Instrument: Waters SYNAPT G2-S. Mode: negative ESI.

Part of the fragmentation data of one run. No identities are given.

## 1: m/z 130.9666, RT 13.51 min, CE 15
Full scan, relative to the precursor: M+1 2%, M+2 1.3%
m/z        Intensität
56.5697    21.4
76.8730    100.0
92.8815    35.7

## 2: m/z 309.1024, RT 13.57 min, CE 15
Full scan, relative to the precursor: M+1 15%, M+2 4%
m/z        Intensität
79.9591    22.1
84.9627    23.4
86.9768    40.3
125.0443   23.3
129.8793   37.7
130.9675   89.6
132.9064   66.2
136.9209   36.4
138.0334   51.9
138.9120   55.9
146.9629   35.1
150.9156   42.8
152.9648   40.3
170.0023   24.7
172.8837   26.0
174.0016   55.9
174.8598   44.0
174.9555   31.2
176.9011   31.2
179.8849   79.2
191.0365   48.0
192.8891   22.1
193.0125   81.8
210.8870   41.6
211.0157   22.1
219.9604   84.4
233.1537   32.5
238.8650   36.4
242.8768   24.7
250.9844   53.2
254.8741   27.3
261.9811   24.7
265.1124   58.4
266.8322   100.0
266.8808   43.5
291.0542   37.7

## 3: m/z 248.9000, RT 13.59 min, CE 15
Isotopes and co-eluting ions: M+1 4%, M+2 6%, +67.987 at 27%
m/z        Intensität
73.0501    6.5
96.9591    13.5
104.9285   7.0
135.9154   32.7
136.9234   100.0
136.9415   18.8
138.9165   19.7
143.8956   10.5
143.9014   6.4
152.9207   15.7
159.8925   15.3
160.9001   8.3
168.8850   6.1
168.8904   10.1
170.8888   6.1
178.9037   13.5
180.9128   85.2
182.9088   15.3
184.1025   9.1
206.8250   8.3
208.0517   30.6
234.2230   8.7

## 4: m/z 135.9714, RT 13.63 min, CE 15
m/z        Intensität
99.9246    100.0
100.0060   51.9
130.0101   59.3

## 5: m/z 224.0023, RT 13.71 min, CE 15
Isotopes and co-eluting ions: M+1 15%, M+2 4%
m/z        Intensität
91.9109    11.7
135.9166   23.5
136.9234   77.2
141.0725   7.8
142.8773   9.3
143.8635   25.4
144.0459   100.0
145.0538   8.3
145.8604   10.8
152.9188   14.2
162.8719   7.3
164.8319   14.2
168.8620   22.5
168.8665   27.9
176.8851   36.7
180.9128   9.8
183.9334   8.3
185.8745   17.1
204.8367   8.8

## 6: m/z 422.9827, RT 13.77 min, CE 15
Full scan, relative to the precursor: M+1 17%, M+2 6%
m/z        Intensität
118.0315   13.3
119.0497   8.8
121.0294   34.0
123.0094   8.4
133.0309   9.5
149.9071   8.1
178.9041   6.7
196.9143   7.4
199.0105   16.3
204.8571   10.5
206.8537   14.6
212.9872   7.7
218.8302   7.0
219.0243   8.1
222.9670   14.2
224.8292   9.5
239.0699   8.4
241.8663   13.0
262.0627   9.1
263.0692   50.8
263.0751   16.9
264.0752   16.1
270.8303   12.3
272.8305   8.4
278.0495   7.9
343.0268   100.0
344.0268   10.4
345.0201   8.1
345.0341   16.7
348.2480   15.3
349.7713   10.0
360.7628   10.2
367.2508   7.0
386.7503   9.5
404.7863   7.9
422.9840   66.3

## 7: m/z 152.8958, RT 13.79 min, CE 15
m/z        Intensität
77.4482    81.5
107.9296   100.0
118.9382   84.9

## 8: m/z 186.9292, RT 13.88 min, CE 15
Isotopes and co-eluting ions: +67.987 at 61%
m/z        Intensität
51.0377    35.1
96.9589    45.6
97.9495    100.0
99.9272    31.6
116.0787   64.9
118.9421   50.9
141.8909   56.2
145.8895   38.6
162.8963   24.6

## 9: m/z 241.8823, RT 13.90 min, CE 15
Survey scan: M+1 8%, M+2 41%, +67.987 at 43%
m/z        Intensität
89.9407    17.2
96.9696    29.5
124.0179   29.5
130.9698   36.9
147.8939   36.9
148.8998   31.2
151.8848   18.0
152.8946   46.7
153.9014   17.2
162.8904   12.3
196.8877   19.7
206.8690   23.8
207.8586   50.8
208.8661   12.3
222.8214   31.2
223.8745   25.4
225.8660   16.4
227.8507   100.0

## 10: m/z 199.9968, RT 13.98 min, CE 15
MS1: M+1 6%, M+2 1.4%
m/z        Intensität
65.0940    18.1
96.9588    9.7
106.0421   12.8
119.0521   100.0
121.0297   94.9
165.9013   8.8
183.8720   7.5

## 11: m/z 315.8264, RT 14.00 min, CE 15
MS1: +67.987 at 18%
m/z        Intensität
103.9218   8.7
116.9294   6.6
136.9212   19.2
136.9284   4.4
152.9226   4.6
167.8823   100.0
168.8784   5.9
169.8807   6.4
174.9578   4.6
180.9135   12.7
182.9115   11.6
187.8946   5.0
192.8316   4.8
206.8689   9.1
208.8626   3.8
208.8704   5.7
210.8830   4.6
218.8334   9.6
219.0338   6.4
219.8596   3.8
226.8974   3.4
227.8732   9.9
227.8806   4.8
228.8559   4.8
231.8712   4.5
236.8269   6.4
245.8441   8.9
245.8640   3.6
246.8660   10.5
247.8393   91.8
248.9003   11.7
249.8441   3.6
254.8539   3.6
260.8745   8.9
270.8275   53.1
271.8344   12.7

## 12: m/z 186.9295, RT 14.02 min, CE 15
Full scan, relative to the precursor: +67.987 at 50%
m/z        Intensität
95.9527    25.7
118.9404   25.7
123.9002   36.6
145.8924   17.8
159.1142   28.7
160.8951   23.8
160.9366   100.0
167.8834   35.6

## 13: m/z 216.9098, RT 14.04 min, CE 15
m/z        Intensität
87.9254    35.8
96.9589    100.0
98.9559    43.3
115.9194   29.9
145.8895   22.4
147.8929   47.8
154.9480   29.9
156.9403   25.4

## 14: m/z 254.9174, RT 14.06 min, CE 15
m/z        Intensität
94.9805    17.5
96.9610    10.7
118.9419   100.0
131.8974   36.8
135.9130   27.1
139.8432   11.5
142.9382   15.7
142.9644   13.1
144.8952   9.0
148.9019   9.0
149.9085   84.0
151.9112   12.1
151.9229   31.3
165.9194   16.9
167.9044   16.3
167.9142   21.1
168.8970   10.2
176.8599   19.3
186.9296   44.6
189.0156   10.8
192.9066   9.6
210.9483   10.8
217.8658   8.4

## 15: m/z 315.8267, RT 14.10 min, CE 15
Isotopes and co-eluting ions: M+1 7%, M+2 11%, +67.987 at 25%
m/z        Intensität
75.0088    3.1
79.9573    4.7
101.9246   4.7
103.9200   13.3
108.8992   4.4
117.9174   3.6
136.9246   8.6
152.9164   3.4
156.9293   5.3
164.8870   8.5
166.9109   9.6
167.8835   82.5
168.8822   5.8
169.8794   6.4
180.9136   14.0
185.8890   5.8
191.8648   3.6
206.8665   20.1
208.8626   3.7
226.8809   4.8
227.8490   7.5
230.8597   3.8
230.8697   4.8
247.8387   100.0
248.8447   4.5
249.8345   5.8
250.8320   4.5
260.8765   5.5
268.9047   3.4
270.8287   53.6
271.8450   4.9
272.8308   5.3
278.7988   3.1
298.8618   4.9
300.7893   4.2

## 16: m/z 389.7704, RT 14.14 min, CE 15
m/z        Intensität
100.0900   4.4
103.9207   4.2
151.9064   4.9
167.8829   62.6
168.8898   6.4
186.9276   17.4
204.9749   5.2
206.8658   8.7
213.8908   4.4
220.8255   4.2
225.8697   3.9
226.8714   10.6
234.8212   5.1
243.8817   6.4
247.8402   100.0
248.8392   9.0
249.8359   4.9
249.8427   6.4
253.9216   5.2
254.8573   28.8
270.8233   7.8
270.8333   6.8
272.8307   8.3
274.8325   11.6
279.3062   3.8
287.8327   13.9
302.7883   12.9
303.7851   5.1
305.8276   9.2
306.8264   10.1
322.8488   4.2
323.8374   11.7
324.8399   4.3
334.9535   4.7
389.7664   16.5
389.7756   7.3

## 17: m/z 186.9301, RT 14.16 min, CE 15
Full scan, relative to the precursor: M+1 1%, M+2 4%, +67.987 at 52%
m/z        Intensität
78.9600    67.6
90.9823    36.0
103.9226   100.0
118.9437   30.0
159.8398   42.0

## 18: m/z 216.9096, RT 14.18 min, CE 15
m/z        Intensität
89.9271    10.7
96.9598    100.0
154.0982   8.8

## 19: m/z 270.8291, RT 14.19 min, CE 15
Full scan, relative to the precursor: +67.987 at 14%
m/z        Intensität
103.9196   36.8
118.9404   7.4
135.9150   4.9
147.8933   3.6
156.9267   14.4
167.8821   9.7
169.8846   15.3
171.8757   4.0
185.8901   8.8
185.8945   6.9
187.9771   3.8
190.8634   4.2
191.8813   3.6
206.8660   100.0
208.8599   7.8
208.8676   21.1
210.8800   4.9
230.8678   4.7
231.8665   5.5
256.8192   7.4
270.8291   28.2

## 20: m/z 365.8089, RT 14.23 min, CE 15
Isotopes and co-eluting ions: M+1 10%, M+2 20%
m/z        Intensität
147.8892   4.2
147.8936   17.7
167.8803   4.1
167.8845   12.7
175.8496   4.1
178.9362   3.2
179.8819   3.6
192.9112   4.1
209.9254   3.7
220.9286   3.2
227.8491   100.0
228.8512   6.7
229.8445   12.1
245.8611   72.9
246.8588   6.6
247.8392   12.3
247.8561   12.6
267.8416   8.9
269.8449   3.4
270.8312   9.9
287.8279   11.1
287.8367   5.7
290.2569   5.3
295.1076   4.1
323.8500   4.1
328.8068   6.0
335.7774   3.1
347.7853   5.3
347.7981   27.0
348.7971   7.7

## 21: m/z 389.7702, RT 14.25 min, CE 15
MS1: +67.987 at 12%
m/z        Intensität
118.9424   6.4
149.9079   4.2
156.9239   6.8
167.8829   50.1
168.1404   5.2
168.8829   13.5
186.8573   4.2
186.9273   5.3
186.9333   8.2
196.9128   7.7
225.8681   8.2
231.8847   4.9
234.7912   8.7
237.8320   3.9
247.8387   100.0
248.8368   10.7
249.8355   4.5
254.8558   54.5
254.9172   9.6
267.8592   3.8
269.9113   5.9
270.8247   7.4
271.8340   3.6
273.8307   4.1
278.8533   3.6
284.8171   3.9
286.7905   5.9
296.7948   4.6
302.7804   6.2
302.7873   6.5
305.8237   7.1
309.8115   9.8
322.8435   5.5
323.8388   8.0
344.8113   9.4
389.7690   24.7

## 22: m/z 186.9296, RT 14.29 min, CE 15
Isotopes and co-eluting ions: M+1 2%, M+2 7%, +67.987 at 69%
m/z        Intensität
79.9578    48.3
87.0114    54.8
95.9540    100.0
103.9198   26.7
120.9374   12.3
120.9420   72.7
146.8968   25.0

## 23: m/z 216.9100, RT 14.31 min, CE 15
m/z        Intensität
95.9542    10.0
96.9596    100.0
96.9629    23.8
98.9547    9.5
141.8886   8.4
154.8958   11.7

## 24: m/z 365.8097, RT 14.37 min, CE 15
m/z        Intensität
136.9489   8.7
147.8928   25.3
165.9014   12.3
167.8827   29.9
167.8928   9.4
168.8940   5.3
206.8665   8.1
211.8878   4.5
213.0891   5.3
227.8499   100.0
228.8468   5.5
230.8465   6.2
239.8207   6.2
245.8593   79.0
246.8607   12.3
247.8345   10.2
247.8473   26.9
254.8544   14.4
254.8641   4.2
263.8741   5.4
267.8217   6.0
267.8337   5.6
267.8445   15.9
268.8311   4.2
270.8305   12.9
270.9445   6.2
285.8372   5.3
287.8308   25.9
293.7385   9.8
300.7856   4.2
301.2870   10.5
329.7989   5.6
347.8003   24.6
348.7961   7.8
349.7774   9.9
365.8078   7.2

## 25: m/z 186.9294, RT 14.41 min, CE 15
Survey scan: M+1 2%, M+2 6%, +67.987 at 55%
m/z        Intensität
95.9498    35.9
107.0503   68.2
118.9405   54.3
166.8688   52.3
167.8798   100.0
167.8855   36.4
167.9124   36.4
169.8794   56.8

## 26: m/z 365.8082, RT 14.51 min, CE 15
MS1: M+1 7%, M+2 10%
m/z        Intensität
103.9181   6.8
132.9290   3.7
147.8928   24.1
161.9256   5.0
162.0591   4.4
165.9019   7.0
166.9026   5.9
167.8837   20.2
206.8659   7.6
207.8598   5.7
210.8790   3.9
211.0484   3.6
227.8481   100.0
228.8477   6.6
228.8545   4.3
229.8445   6.4
229.8555   7.4
238.8777   10.2
245.8545   24.7
245.8608   50.1
247.8394   25.1
266.8450   3.6
267.8378   9.3
270.8300   3.9
285.8482   6.5
287.8324   16.6
289.8262   5.2
318.7723   3.7
321.8589   3.9
347.7985   50.3
347.8102   7.1
348.8010   9.6
349.7918   12.5
350.7947   4.9
360.3914   6.0
365.8086   3.6

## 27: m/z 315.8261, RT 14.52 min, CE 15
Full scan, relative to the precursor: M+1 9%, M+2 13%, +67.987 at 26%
m/z        Intensität
96.9591    3.6
103.9213   16.5
136.9238   16.2
144.8683   3.6
152.9225   7.5
167.8819   91.9
168.1642   11.7
169.8793   9.5
170.0109   3.6
172.8188   5.1
175.0266   4.1
180.9105   15.8
192.9290   4.7
206.8687   17.7
210.0551   13.7
214.8608   4.9
228.8578   6.0
228.8777   5.8
230.8742   5.8
236.8944   6.0
247.8391   100.0
248.8929   3.6
249.8343   13.2
249.8429   4.5
251.9743   3.8
253.0248   3.6
254.8329   4.3
258.8062   4.3
270.8303   67.6
271.8171   3.6
271.8358   8.1
272.8268   9.4
278.7993   10.0
282.3074   5.1
298.0411   3.9
298.8029   8.8

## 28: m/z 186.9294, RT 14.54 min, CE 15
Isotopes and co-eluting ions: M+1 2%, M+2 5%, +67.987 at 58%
m/z        Intensität
118.9402   100.0
118.9450   20.9
134.9010   63.0
142.1709   51.9
150.9515   76.2
157.8955   42.0
167.8808   39.4

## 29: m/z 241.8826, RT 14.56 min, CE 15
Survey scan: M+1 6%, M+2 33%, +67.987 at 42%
m/z        Intensität
89.9437    66.7
94.9243    35.7
96.9608    100.0
132.9174   45.2
151.8822   35.7
151.8886   35.7
152.8957   85.7
153.9022   78.6
162.8933   61.4
162.8971   42.2
165.8873   64.3
172.8839   61.9
179.8830   45.2
180.8920   73.8
207.8571   78.6
208.8690   38.1
209.8698   35.7
224.8610   66.7
227.8435   64.3
227.8701   42.9

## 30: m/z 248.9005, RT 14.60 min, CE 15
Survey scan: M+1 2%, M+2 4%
m/z        Intensität
56.9202    3.4
103.9201   37.7
103.9584   3.6
104.0375   8.4
135.9147   9.4
135.9198   6.7
136.9210   14.4
136.9258   7.5
147.8961   7.2
151.8893   3.6
152.9157   21.9
167.8823   100.0
168.8898   16.6
169.8785   6.0
180.9096   6.0
182.9111   6.5
185.8908   3.4
211.8651   11.1
228.8173   8.2

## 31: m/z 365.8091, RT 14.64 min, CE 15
m/z        Intensität
99.9459    5.2
103.9217   24.4
120.9473   8.9
147.8916   17.2
148.8902   4.6
149.8895   3.9
150.9085   4.8
164.9355   8.2
165.9003   5.7
167.8799   16.9
167.8849   9.1
168.0276   6.0
190.9183   5.7
206.8669   4.4
226.8713   3.9
227.8487   94.1
228.8479   13.0
229.8477   8.0
245.8595   100.0
246.8604   25.3
247.8421   5.2
247.8562   9.9
249.8463   4.1
267.8413   14.3
268.8405   7.8
270.8264   4.3
285.8379   10.8
287.8324   16.2
288.8202   5.9
302.2970   5.3
302.9178   4.8
305.7766   4.1
307.7991   6.4
347.7961   26.2
347.8074   4.7
353.7461   4.3

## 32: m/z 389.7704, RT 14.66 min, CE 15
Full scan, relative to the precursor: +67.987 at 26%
m/z        Intensität
89.9416    5.1
103.9202   9.7
118.9419   4.8
167.8817   49.8
168.8913   5.9
170.8866   4.8
186.9299   31.5
186.9410   8.7
207.8561   7.2
213.8525   4.9
217.2742   4.4
225.8699   10.7
230.8531   4.8
243.8769   4.4
247.8218   4.4
247.8418   100.0
248.8521   5.8
249.8356   10.4
254.8560   77.4
263.9840   12.7
270.8219   12.2
270.8314   13.0
275.8237   4.6
284.7955   5.9
287.8118   6.9
287.8290   7.2
305.8256   21.0
309.8127   5.1
310.8141   11.0
311.8100   8.1
322.8410   7.7
323.8372   13.2
325.8331   5.8
327.8022   8.2
368.7411   5.6
389.7722   13.5

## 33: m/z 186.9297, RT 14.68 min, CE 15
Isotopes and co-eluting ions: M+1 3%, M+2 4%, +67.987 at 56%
m/z        Intensität
95.9541    16.1
111.0081   21.6
118.9465   100.0
163.8326   14.4

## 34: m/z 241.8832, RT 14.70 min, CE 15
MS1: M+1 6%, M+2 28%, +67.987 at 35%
m/z        Intensität
96.9589    53.1
134.9099   29.2
147.8901   36.3
147.8932   61.1
148.9009   31.0
150.9138   100.0
151.8856   27.6
152.8949   68.9
159.8956   87.9
164.8907   48.1
174.8813   27.6
207.8571   87.9
208.0578   75.9
208.8690   31.0
225.8696   31.0
227.8766   53.5

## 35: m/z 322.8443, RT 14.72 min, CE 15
m/z        Intensität
118.9428   17.6
130.0594   10.3
149.9038   3.3
149.9103   3.3
166.8674   3.9
168.8684   4.9
176.9088   4.9
180.9890   7.6
183.0152   11.8
183.2376   6.6
184.0236   3.9
186.9306   63.0
196.9026   4.9
197.0321   6.6
204.8858   4.9
207.8607   3.9
213.0604   5.1
225.8665   19.3
227.8646   3.7
236.8666   7.1
238.8787   3.4
244.8368   5.9
252.1010   9.3
254.8562   100.0
254.9183   4.2
256.8536   6.1
257.9966   7.8
264.2405   3.7
278.8574   6.1
287.8162   6.1
289.8949   5.9
305.8271   4.9
305.8501   7.1
308.7971   4.4
312.6933   4.4
322.8412   9.6

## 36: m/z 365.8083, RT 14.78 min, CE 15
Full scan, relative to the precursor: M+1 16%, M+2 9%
m/z        Intensität
78.9590    5.1
103.9208   10.8
117.9340   4.7
147.0070   5.1
147.8907   14.2
147.8965   4.2
148.1882   4.1
161.9253   4.9
165.9043   9.5
167.8817   36.2
168.1632   5.6
208.8663   4.9
224.9107   4.4
227.8484   100.0
228.8510   4.6
229.8458   6.9
232.9304   10.8
245.8599   88.0
246.8571   12.8
247.8396   31.5
247.8562   13.6
249.8449   11.3
266.8654   5.9
267.8342   7.8
267.8417   30.0
270.8291   16.9
287.8315   38.5
287.8488   7.4
288.8460   6.7
289.0362   4.9
303.8497   6.7
329.7893   5.4
347.7978   16.2
348.3189   6.2
348.8044   6.2
349.7995   5.1

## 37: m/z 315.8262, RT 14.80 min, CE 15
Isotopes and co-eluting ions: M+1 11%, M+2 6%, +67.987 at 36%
m/z        Intensität
78.9580    6.3
85.0299    12.6
112.9836   6.2
132.9037   7.3
136.9208   23.4
136.9257   8.3
137.9080   5.6
148.9006   13.7
152.9181   28.9
167.8809   91.7
176.9377   6.2
180.9126   58.0
185.8921   6.4
188.8710   11.2
192.8705   12.9
203.8319   5.6
206.8644   6.9
206.8697   14.2
209.8717   10.4
211.9003   5.6
218.8882   7.6
227.8811   13.2
229.8940   5.6
230.8540   10.6
240.8231   12.6
247.8404   80.9
248.8385   10.4
249.8455   7.0
250.8401   9.8
254.8575   6.2
258.8514   6.7
260.8745   8.1
269.8471   14.6
270.8307   100.0
274.8599   14.6
300.7847   9.0

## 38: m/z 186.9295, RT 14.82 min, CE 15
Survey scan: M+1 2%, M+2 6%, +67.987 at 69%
m/z        Intensität
51.0084    100.0
109.0306   100.0
142.8911   58.5
142.9356   97.1
159.8928   97.1
160.8909   47.1

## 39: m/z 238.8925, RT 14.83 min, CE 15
m/z        Intensität
86.9759    8.2
89.9394    12.6
96.9609    100.0
100.1338   12.0
126.0411   9.6
130.9677   9.7
132.9034   11.1
136.9406   21.8
149.8959   7.3
151.8707   13.6
151.8885   77.1
159.8894   10.7
159.8958   9.7
160.8973   7.3
161.8944   17.0
162.8903   18.9
166.9039   15.0
192.9096   8.7
197.0977   8.7
221.8585   14.5

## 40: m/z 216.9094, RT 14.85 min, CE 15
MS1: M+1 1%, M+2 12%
m/z        Intensität
79.9558    5.9
87.9253    8.5
96.9604    100.0
128.0333   5.0
138.9095   6.1
144.9789   6.8
169.8815   6.1
